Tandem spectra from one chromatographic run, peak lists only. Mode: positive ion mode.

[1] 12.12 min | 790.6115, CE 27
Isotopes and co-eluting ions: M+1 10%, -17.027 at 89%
peak_mz <- c(184.072, 185.076, 186.076, 187.080, 605.546)
rel <- c(1000, 427, 391, 93, 120)

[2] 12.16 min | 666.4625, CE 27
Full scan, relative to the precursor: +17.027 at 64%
peak_mz <- c(440.203, 441.206, 442.209, 496.266, 497.269, 498.272, 552.328, 553.331, 554.334, 609.394, 610.396, 666.459)
rel <- c(97, 167, 92, 293, 1000, 986, 109, 558, 857, 130, 421, 109)

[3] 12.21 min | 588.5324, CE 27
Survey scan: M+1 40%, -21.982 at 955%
peak_mz <- c(588.528, 588.639)
rel <- c(1000, 5)

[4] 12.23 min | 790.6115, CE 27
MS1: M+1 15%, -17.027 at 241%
peak_mz <- c(86.096, 184.072, 185.075, 186.076, 187.080, 605.546)
rel <- c(45, 1000, 417, 407, 81, 159)

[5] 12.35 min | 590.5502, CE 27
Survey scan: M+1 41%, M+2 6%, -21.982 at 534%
peak_mz <- c(206.189, 220.205, 234.220, 572.536, 590.543)
rel <- c(325, 72, 1000, 368, 973)

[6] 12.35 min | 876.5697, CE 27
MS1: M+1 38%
peak_mz <- c(86.096, 146.981, 577.516, 603.530, 625.512, 749.504, 808.577)
rel <- c(95, 400, 78, 237, 1000, 651, 768)

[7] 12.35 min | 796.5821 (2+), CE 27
peak_mz <- c(86.096, 88.507, 146.981, 173.498, 184.072, 591.531, 599.496, 600.499, 613.512, 625.512, 626.516, 724.493, 737.505, 750.505, 782.562, 783.566, 796.576, 808.573, 809.580)
rel <- c(151, 34, 519, 46, 362, 199, 60, 42, 833, 58, 56, 36, 740, 39, 56, 51, 1000, 39, 54)

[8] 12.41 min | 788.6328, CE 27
peak_mz <- c(184.072, 185.075, 186.076)
rel <- c(1000, 213, 71)

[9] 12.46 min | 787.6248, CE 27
peak_mz <- c(184.072, 185.075)
rel <- c(1000, 116)

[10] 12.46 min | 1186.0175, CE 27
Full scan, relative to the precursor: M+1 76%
peak_mz <- c(591.492, 617.507)
rel <- c(432, 1000)

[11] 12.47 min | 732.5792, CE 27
peak_mz <- c(85.101, 184.072, 185.076, 591.567)
rel <- c(88, 1000, 137, 421)

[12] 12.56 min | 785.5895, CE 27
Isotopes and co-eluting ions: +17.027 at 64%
peak_mz <- c(184.072, 185.076)
rel <- c(1000, 121)

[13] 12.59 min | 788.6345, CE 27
peak_mz <- c(184.072)
rel <- c(1000)

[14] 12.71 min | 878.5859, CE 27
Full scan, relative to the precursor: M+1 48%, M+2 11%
peak_mz <- c(86.096, 146.981, 605.546, 627.528, 751.520, 810.593)
rel <- c(135, 507, 264, 1000, 707, 917)

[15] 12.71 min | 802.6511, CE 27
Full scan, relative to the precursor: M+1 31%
peak_mz <- c(184.072, 185.075)
rel <- c(1000, 128)

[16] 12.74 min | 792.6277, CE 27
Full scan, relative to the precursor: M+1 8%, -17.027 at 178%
peak_mz <- c(86.096, 184.072, 185.076, 186.076, 187.080, 493.386)
rel <- c(45, 1000, 379, 396, 94, 65)

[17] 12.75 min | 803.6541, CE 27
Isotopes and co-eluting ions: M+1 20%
peak_mz <- c(184.072, 185.076, 186.076)
rel <- c(1000, 234, 86)

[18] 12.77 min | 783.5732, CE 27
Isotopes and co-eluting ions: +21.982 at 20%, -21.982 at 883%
peak_mz <- c(86.096, 146.981, 184.072, 185.076, 578.519, 599.555, 600.502, 600.558, 724.492, 724.551, 783.567)
rel <- c(94, 186, 1000, 112, 54, 56, 156, 186, 47, 154, 42)

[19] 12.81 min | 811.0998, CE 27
peak_mz <- c(86.096, 146.981, 467.250, 605.546, 606.550, 627.528, 628.531, 751.520, 752.523)
rel <- c(197, 887, 47, 320, 62, 1000, 199, 406, 96)

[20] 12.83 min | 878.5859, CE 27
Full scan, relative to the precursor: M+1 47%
peak_mz <- c(86.096, 146.981, 605.546, 627.528, 751.519, 810.593)
rel <- c(130, 526, 271, 1000, 734, 931)

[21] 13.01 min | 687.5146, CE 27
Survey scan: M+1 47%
peak_mz <- c(90.976, 619.523)
rel <- c(49, 1000)

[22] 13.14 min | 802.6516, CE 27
peak_mz <- c(184.072)
rel <- c(1000)

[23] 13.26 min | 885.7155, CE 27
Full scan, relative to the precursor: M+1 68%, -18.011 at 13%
peak_mz <- c(335.217, 551.499, 588.466, 629.471, 885.709)
rel <- c(112, 10, 7, 115, 1000)

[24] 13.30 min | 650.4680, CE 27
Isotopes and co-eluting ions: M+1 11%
peak_mz <- c(335.256, 338.339, 339.323, 348.178, 349.181, 350.184, 387.233, 442.292, 443.295, 444.298, 593.397, 594.402, 632.629, 650.464)
rel <- c(6, 26, 17, 14, 14, 6, 7, 26, 45, 33, 7, 21, 5, 1000)

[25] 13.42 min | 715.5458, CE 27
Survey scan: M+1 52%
peak_mz <- c(647.554)
rel <- c(1000)

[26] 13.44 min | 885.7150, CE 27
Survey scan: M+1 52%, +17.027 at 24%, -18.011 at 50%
peak_mz <- c(81.069, 95.085, 109.100, 193.121, 210.184, 227.210, 335.217, 551.501, 552.502, 573.484, 587.463, 593.509, 594.513, 629.471, 797.620, 885.709)
rel <- c(5, 6, 5, 7, 15, 7, 110, 13, 12, 8, 5, 6, 17, 127, 9, 1000)

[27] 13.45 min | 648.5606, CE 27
peak_mz <- c(147.116, 291.112, 347.175, 348.178, 385.227, 386.230, 441.289, 442.292, 592.396)
rel <- c(112, 104, 254, 218, 103, 109, 510, 1000, 343)

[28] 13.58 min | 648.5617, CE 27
peak_mz <- c(147.116, 291.112, 347.174, 348.178, 385.226, 386.230, 441.289, 442.292, 592.395)
rel <- c(98, 110, 236, 208, 88, 116, 486, 1000, 357)

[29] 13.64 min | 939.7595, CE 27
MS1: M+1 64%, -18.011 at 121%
peak_mz <- c(335.217, 337.232, 603.531, 655.486, 657.501, 939.755)
rel <- c(70, 47, 6, 56, 97, 1000)

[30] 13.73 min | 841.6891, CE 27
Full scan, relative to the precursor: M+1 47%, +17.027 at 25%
peak_mz <- c(95.085, 146.981, 184.072, 185.075, 216.922, 291.192, 293.207, 319.222, 321.238, 406.352, 406.388, 510.167, 523.469, 524.472, 545.452, 549.485, 550.487, 559.430, 571.467, 585.445, 587.459, 613.476, 630.757, 841.683)
rel <- c(9, 5, 101, 9, 6, 7, 21, 98, 6, 5, 6, 5, 17, 10, 10, 7, 11, 8, 5, 90, 7, 72, 5, 1000)

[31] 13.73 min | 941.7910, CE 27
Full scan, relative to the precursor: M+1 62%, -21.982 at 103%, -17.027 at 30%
peak_mz <- c(87.083, 94.861, 97.075, 114.119, 301.254, 327.178, 335.217, 336.219, 336.839, 337.233, 339.249, 378.223, 406.478, 605.543, 615.492, 622.877, 656.491, 657.501, 657.653, 658.506, 659.517, 873.727)
rel <- c(81, 88, 129, 84, 78, 84, 364, 216, 84, 849, 119, 93, 83, 117, 96, 85, 133, 1000, 94, 240, 759, 86)

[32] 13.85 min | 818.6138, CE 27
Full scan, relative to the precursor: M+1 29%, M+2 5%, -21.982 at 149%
peak_mz <- c(90.955, 184.072, 185.076, 186.076, 818.608)
rel <- c(36, 422, 99, 31, 1000)

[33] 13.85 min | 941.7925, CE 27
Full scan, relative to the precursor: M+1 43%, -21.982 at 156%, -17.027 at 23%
peak_mz <- c(95.085, 113.884, 188.144, 296.196, 311.220, 335.217, 337.232, 385.419, 394.849, 406.299, 406.399, 630.552, 644.533, 657.501, 659.517, 732.145)
rel <- c(123, 121, 117, 125, 138, 179, 898, 133, 121, 133, 127, 211, 197, 1000, 769, 137)

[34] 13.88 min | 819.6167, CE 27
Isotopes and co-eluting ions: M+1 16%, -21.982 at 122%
peak_mz <- c(91.067, 91.070, 184.072, 185.076, 186.076, 819.612)
rel <- c(35, 13, 308, 69, 44, 1000)

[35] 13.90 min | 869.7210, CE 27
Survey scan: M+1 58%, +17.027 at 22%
peak_mz <- c(184.072, 293.207, 319.222, 321.238, 551.499, 552.503, 577.515, 578.521, 587.461, 599.497, 613.476, 615.493, 641.506, 869.714)
rel <- c(39, 43, 52, 33, 7, 6, 8, 6, 28, 6, 121, 9, 15, 1000)

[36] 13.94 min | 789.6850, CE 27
peak_mz <- c(184.072, 185.076)
rel <- c(1000, 84)

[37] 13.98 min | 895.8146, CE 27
peak_mz <- c(95.085, 319.222, 321.238, 575.500, 577.515, 578.519, 579.522, 580.526, 597.481, 603.530, 604.534, 613.476, 615.492, 621.532, 622.536, 639.492, 641.507)
rel <- c(54, 652, 474, 56, 221, 396, 116, 102, 95, 83, 168, 433, 301, 90, 88, 1000, 47)

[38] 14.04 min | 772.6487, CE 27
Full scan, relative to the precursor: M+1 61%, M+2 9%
peak_mz <- c(89.005, 115.021, 143.015, 161.026, 184.072, 413.306)
rel <- c(97, 304, 1000, 55, 185, 61)

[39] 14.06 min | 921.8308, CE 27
peak_mz <- c(95.085, 265.251, 319.222, 321.238, 601.515, 602.518, 603.531, 604.534, 605.539, 606.545, 620.527, 621.532, 622.536, 623.497, 625.512, 637.476, 639.492, 641.507)
rel <- c(44, 41, 559, 198, 43, 40, 230, 388, 58, 71, 48, 74, 57, 57, 90, 48, 1000, 209)

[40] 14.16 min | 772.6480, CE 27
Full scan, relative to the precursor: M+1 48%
peak_mz <- c(89.005, 115.021, 143.015, 161.026, 184.072, 207.100, 413.305)
rel <- c(87, 323, 1000, 57, 418, 65, 64)

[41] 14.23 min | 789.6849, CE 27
peak_mz <- c(184.072, 185.076)
rel <- c(1000, 81)

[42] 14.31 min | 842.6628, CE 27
peak_mz <- c(184.072, 545.453, 599.499, 601.515)
rel <- c(1000, 182, 135, 73)

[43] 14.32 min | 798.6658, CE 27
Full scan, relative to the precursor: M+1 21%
peak_mz <- c(79.958, 109.100, 114.065, 117.999, 184.072, 195.063, 197.079, 406.679, 406.715, 495.437, 496.183, 496.440, 517.419, 518.422, 519.435, 520.440, 541.421, 542.422, 570.454, 575.498, 576.504, 597.477, 598.484, 798.661)
rel <- c(8, 12, 10, 11, 203, 10, 13, 9, 11, 21, 9, 31, 15, 38, 13, 21, 25, 68, 15, 14, 22, 12, 55, 1000)

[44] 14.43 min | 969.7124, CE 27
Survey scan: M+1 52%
peak_mz <- c(599.500, 621.482, 901.720)
rel <- c(84, 220, 1000)

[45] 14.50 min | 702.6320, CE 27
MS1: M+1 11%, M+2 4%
peak_mz <- c(89.005, 91.001, 115.021, 116.024, 117.016, 143.015, 144.019, 145.011, 161.026, 163.022, 414.309, 415.307)
rel <- c(180, 77, 334, 74, 159, 1000, 311, 542, 76, 47, 50, 50)

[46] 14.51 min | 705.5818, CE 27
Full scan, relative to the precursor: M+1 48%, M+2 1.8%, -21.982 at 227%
peak_mz <- c(145.011, 705.578)
rel <- c(8, 1000)

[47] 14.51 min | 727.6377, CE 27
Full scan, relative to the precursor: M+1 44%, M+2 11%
peak_mz <- c(100.993, 116.894, 143.015, 179.965, 208.141, 352.323, 476.691, 557.677, 583.428, 692.657)
rel <- c(416, 391, 884, 405, 427, 382, 498, 443, 421, 1000)

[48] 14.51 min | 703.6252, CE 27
peak_mz <- c(89.005, 91.001, 115.021, 116.024, 117.016, 143.015, 144.019, 145.011, 146.014, 161.026, 163.022, 415.307, 416.306)
rel <- c(124, 165, 221, 76, 293, 654, 291, 1000, 165, 49, 83, 48, 55)

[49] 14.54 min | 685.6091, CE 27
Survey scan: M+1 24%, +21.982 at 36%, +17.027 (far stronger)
peak_mz <- c(89.005, 91.001, 115.021, 116.024, 117.016, 143.015, 144.019, 145.011, 161.026)
rel <- c(244, 107, 396, 110, 181, 1000, 294, 541, 61)

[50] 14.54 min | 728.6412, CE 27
peak_mz <- c(92.997, 143.015, 206.898, 257.775, 268.778, 337.272, 406.895, 406.928, 406.958, 458.207, 463.152, 471.507, 608.676)
rel <- c(287, 763, 359, 334, 403, 1000, 374, 596, 502, 383, 359, 363, 364)

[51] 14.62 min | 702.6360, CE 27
peak_mz <- c(89.005, 91.001, 115.021, 116.024, 117.016, 143.015, 144.019, 145.011, 161.026, 163.022, 414.309, 415.304)
rel <- c(177, 82, 323, 81, 151, 1000, 285, 551, 70, 41, 41, 53)

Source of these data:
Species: Helicoverpa armigera
MS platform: Thermo Fusion Tribrid Orbitrap
Study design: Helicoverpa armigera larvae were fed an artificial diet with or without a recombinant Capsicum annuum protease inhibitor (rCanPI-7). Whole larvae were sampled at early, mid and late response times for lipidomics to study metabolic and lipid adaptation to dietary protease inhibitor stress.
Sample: treatment: artificial diet (control); medium: artificial diet; time: late response (48 h); material: whole larvae; method: positive mode
Title: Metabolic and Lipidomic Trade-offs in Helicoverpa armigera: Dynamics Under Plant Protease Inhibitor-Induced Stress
